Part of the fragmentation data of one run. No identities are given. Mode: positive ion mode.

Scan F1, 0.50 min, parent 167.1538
```text
84.960=100.0
102.971=25.5
120.981=16.1
125.986=3.6
143.997=7.4
152.058=4.9
167.154=9.8
```

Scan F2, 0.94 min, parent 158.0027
```text
78.998=18.5
84.960=11.4
97.008=53.2
98.061=4.7
98.097=6.3
102.971=3.2
106.992=83.1
111.969=2.4
112.076=2.9
116.071=3.7
120.981=2.1
125.003=100.0
140.070=2.1
158.003=3.7
```

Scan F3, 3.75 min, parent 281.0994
```text
86.097=6.1
87.045=14.7
95.050=6.6
109.065=6.5
161.096=7.3
175.076=6.2
175.112=6.1
189.090=8.5
203.106=6.9
217.085=8.5
217.121=7.8
221.078=11.2
235.094=7.6
245.116=7.3
263.087=7.4
263.130=10.0
264.123=6.2
281.100=100.0
```

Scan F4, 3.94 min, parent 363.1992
```text
95.050=1.8
97.065=1.4
99.045=1.6
107.050=1.3
107.086=1.3
135.081=1.3
157.101=1.3
211.112=1.4
225.128=1.4
253.086=1.7
271.132=1.6
299.128=1.3
301.106=1.3
317.140=1.9
327.124=2.2
345.101=2.2
345.137=3.4
363.199=100.0
```

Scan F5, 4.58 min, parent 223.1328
```text
85.029=23.7
107.086=47.5
121.101=25.1
123.081=13.9
125.060=17.9
125.096=32.3
139.075=19.2
145.101=25.7
149.059=25.6
159.117=13.7
163.075=21.6
163.112=55.0
165.091=45.6
167.070=100.0
177.091=14.3
181.122=26.6
205.122=73.5
223.132=56.8
```

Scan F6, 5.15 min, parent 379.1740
```text
86.097=6.4
95.050=6.3
119.086=5.5
120.081=11.7
121.085=6.8
161.097=5.8
220.152=7.2
255.138=5.6
269.119=5.4
297.150=6.5
315.123=6.2
315.160=9.1
317.173=7.1
333.170=5.7
343.154=9.5
361.129=9.8
361.164=14.7
379.174=100.0
```

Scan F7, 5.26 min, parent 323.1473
```text
105.070=4.5
109.065=5.2
109.101=9.1
119.086=4.4
123.081=4.7
125.060=5.2
145.101=4.4
151.075=5.1
217.122=4.8
231.137=4.5
259.133=8.8
261.148=4.5
277.143=5.4
287.128=6.4
287.165=6.2
305.139=11.6
305.176=11.4
323.147=100.0
```

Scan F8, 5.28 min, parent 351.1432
```text
93.070=12.0
95.050=17.5
109.065=18.9
109.102=18.2
119.086=9.9
133.101=12.7
135.081=11.1
147.081=10.4
157.102=10.0
165.127=16.3
241.123=10.1
259.134=10.9
287.128=13.9
305.139=13.4
315.159=11.8
333.133=22.8
333.169=11.6
351.141=100.0
```

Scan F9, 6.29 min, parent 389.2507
```text
95.049=0.8
105.070=0.7
107.086=0.7
109.065=0.9
109.101=0.7
119.086=0.7
123.080=0.7
135.080=0.8
143.085=0.7
145.101=0.7
147.080=0.8
149.096=0.8
161.096=0.7
345.166=1.1
353.174=1.0
371.143=1.2
371.189=1.8
389.250=100.0
```

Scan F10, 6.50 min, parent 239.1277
```text
85.029=49.2
89.060=61.4
95.086=53.3
97.065=46.2
107.086=55.7
119.086=35.3
123.081=41.7
125.096=51.5
133.101=48.5
137.096=72.4
147.117=36.2
161.096=73.0
175.112=51.7
179.107=100.0
193.122=47.9
203.107=41.4
221.117=97.8
239.126=89.7
```

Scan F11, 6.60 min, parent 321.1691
```text
81.070=6.7
107.086=7.3
109.065=7.5
119.086=7.4
145.101=5.2
159.081=5.7
159.117=5.9
161.096=5.2
175.112=5.9
197.132=5.3
243.138=6.0
257.154=7.9
261.148=6.3
275.165=6.7
285.149=9.9
303.121=5.6
303.159=19.4
321.168=100.0
```

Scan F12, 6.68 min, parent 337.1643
```text
107.086=11.5
149.096=11.1
175.112=11.7
177.091=24.3
205.086=15.5
227.143=14.1
245.154=15.6
255.138=23.5
259.133=13.2
273.148=60.5
277.143=17.2
283.133=19.5
291.159=13.8
301.144=100.0
301.179=10.7
319.154=31.9
319.189=11.2
337.162=60.4
```

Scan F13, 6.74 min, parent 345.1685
```text
81.070=6.0
91.055=5.7
93.070=7.5
95.050=4.8
95.086=5.8
105.070=4.9
107.086=4.3
119.086=5.6
121.065=4.1
121.101=5.2
135.081=4.7
145.101=4.3
157.101=5.0
285.148=4.1
299.164=5.6
327.123=4.5
327.158=10.8
345.167=100.0
```

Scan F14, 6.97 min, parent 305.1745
```text
81.071=18.2
93.070=20.9
107.086=22.8
109.065=23.8
119.086=18.7
121.101=19.2
131.086=21.0
143.086=18.0
149.097=16.5
151.075=39.2
171.117=18.2
227.143=16.6
245.153=16.5
259.170=18.3
269.154=22.5
287.128=20.1
287.164=42.9
305.173=100.0
```

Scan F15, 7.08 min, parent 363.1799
```text
81.071=10.7
107.086=12.8
109.065=10.4
149.060=15.0
191.070=24.6
219.102=21.5
233.116=11.6
257.154=13.2
259.133=19.9
261.112=20.8
261.147=15.3
285.148=28.4
287.128=36.2
299.164=39.7
303.159=79.8
327.159=39.3
345.169=86.0
363.178=100.0
```

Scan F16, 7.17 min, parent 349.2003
```text
81.071=12.4
93.071=15.9
105.070=12.5
107.086=14.6
109.065=13.1
119.086=11.7
121.102=11.6
123.081=13.7
135.081=15.2
151.075=11.5
157.101=10.9
161.097=10.7
165.055=23.6
285.152=11.1
313.180=11.0
331.153=16.7
331.190=23.4
349.198=100.0
```

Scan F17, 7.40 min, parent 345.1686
```text
79.055=6.4
81.071=6.2
95.086=7.5
107.086=6.8
119.086=7.2
121.101=7.8
135.081=8.2
145.102=6.0
161.060=9.2
163.076=5.6
165.055=40.5
179.071=9.8
207.065=20.0
225.075=12.2
281.155=7.3
309.149=12.5
327.159=15.5
345.168=100.0
```

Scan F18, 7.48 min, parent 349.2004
```text
79.055=9.6
81.070=11.7
91.055=11.5
93.070=12.1
95.086=10.7
97.065=9.7
105.071=9.7
107.086=13.3
109.065=10.7
109.101=13.8
119.086=9.8
121.065=10.6
121.101=10.1
149.096=11.0
165.055=13.3
313.180=11.0
331.191=22.6
349.199=100.0
```

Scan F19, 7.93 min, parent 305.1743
```text
81.070=14.1
95.086=9.2
107.086=12.3
109.065=14.8
119.086=9.0
123.081=9.7
131.086=9.4
137.060=8.7
145.101=8.6
151.075=12.2
161.096=9.9
205.122=10.5
245.153=10.3
247.133=21.8
259.169=12.1
269.154=9.8
287.164=24.5
305.173=100.0
```

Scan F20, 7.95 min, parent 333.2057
```text
81.071=28.8
91.055=24.2
93.070=21.0
95.049=20.2
95.086=29.4
105.070=21.8
107.086=26.5
119.086=28.9
131.086=23.6
133.102=24.3
145.101=22.5
157.101=20.5
161.096=19.5
171.117=18.0
297.184=25.6
315.159=21.2
315.195=44.6
333.205=100.0
```

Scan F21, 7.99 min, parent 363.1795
```text
81.070=12.8
95.086=13.1
107.086=12.9
119.086=15.5
121.101=13.0
135.080=14.3
161.096=13.3
243.101=22.1
245.080=24.3
271.096=14.1
281.154=14.1
285.149=16.0
289.107=58.9
299.165=17.8
303.159=40.9
327.159=51.1
345.169=100.0
363.178=91.1
```

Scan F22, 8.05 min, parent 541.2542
```text
193.084=4.3
219.100=3.9
253.104=3.6
263.091=2.0
275.161=4.2
281.099=13.7
417.262=11.5
443.278=7.7
487.268=4.8
505.277=87.2
541.254=100.0
```

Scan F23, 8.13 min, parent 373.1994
```text
79.055=4.5
81.071=6.7
93.071=7.7
95.050=6.1
95.086=7.1
105.070=8.5
107.086=6.3
109.065=4.5
119.086=7.6
121.101=5.8
131.086=5.6
133.101=7.4
139.112=4.6
143.086=5.1
145.101=4.9
159.117=5.2
355.190=8.2
373.199=100.0
```

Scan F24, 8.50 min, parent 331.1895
```text
81.070=7.1
93.070=6.3
95.049=6.9
95.086=6.8
105.070=8.2
107.086=8.1
109.065=7.4
109.101=6.5
119.086=8.0
121.065=7.1
121.101=7.6
131.085=6.3
135.080=6.4
145.101=7.3
161.096=6.4
203.106=7.0
313.179=11.3
331.188=100.0
```

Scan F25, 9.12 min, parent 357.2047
```text
79.055=6.2
81.071=13.3
90.977=7.3
91.055=8.2
93.070=6.6
95.050=8.4
95.086=10.3
105.070=9.1
109.102=7.2
117.070=7.2
119.086=9.3
121.102=7.1
129.070=7.3
131.086=7.7
133.102=6.5
220.936=6.6
339.194=9.4
357.204=100.0
```

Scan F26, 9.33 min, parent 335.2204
```text
81.071=8.9
93.070=8.7
95.086=13.4
97.065=8.0
105.070=9.3
107.086=14.1
109.102=10.0
119.086=10.4
121.101=8.6
123.080=9.0
133.101=8.1
149.096=10.5
159.117=8.3
173.132=8.0
191.144=11.7
299.200=8.0
317.210=14.6
335.219=100.0
```

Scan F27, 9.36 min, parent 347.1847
```text
81.071=40.5
95.086=39.7
105.070=40.2
107.086=41.6
109.065=42.3
109.102=30.6
119.086=33.4
121.101=33.6
131.086=31.4
133.101=37.8
135.080=36.1
145.101=34.9
157.101=54.6
173.132=41.3
203.107=47.4
311.164=43.9
329.174=49.2
347.183=100.0
```

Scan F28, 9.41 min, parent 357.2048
```text
79.055=6.4
81.070=6.1
91.055=6.6
93.070=7.0
95.050=5.8
95.086=6.5
105.070=7.1
107.086=7.5
119.086=8.0
129.070=5.0
131.086=7.5
133.102=6.5
135.080=6.8
143.086=5.7
147.080=5.7
161.096=5.8
339.194=10.3
357.204=100.0
```

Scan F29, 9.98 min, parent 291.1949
```text
81.070=32.4
91.055=31.7
93.070=26.3
95.086=22.9
107.086=27.5
109.065=28.7
109.101=25.7
119.086=23.2
121.101=24.4
133.101=22.7
137.060=26.2
151.075=47.7
172.170=27.7
173.173=31.1
191.143=34.7
231.138=100.0
273.184=32.2
291.194=91.6
```

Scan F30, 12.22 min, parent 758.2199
```text
91.058=36.0
149.045=25.1
167.056=33.0
221.085=10.9
225.043=24.1
227.024=4.1
239.095=28.1
281.052=13.6
283.032=5.0
285.010=6.5
299.062=100.0
344.977=13.2
355.069=13.3
359.029=38.4
415.038=12.0
429.089=11.0
666.335=3.9
703.106=4.3
```

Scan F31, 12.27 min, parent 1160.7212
```text
327.078=29.5
397.157=29.4
467.234=34.9
537.313=100.0
607.392=29.2
```

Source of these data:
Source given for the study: environmental samples
Mass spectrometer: Q Exactive
Material: seawater dissolved organic matter
Extract: PPL solid-phase extraction
Method: positive mode
Dataset: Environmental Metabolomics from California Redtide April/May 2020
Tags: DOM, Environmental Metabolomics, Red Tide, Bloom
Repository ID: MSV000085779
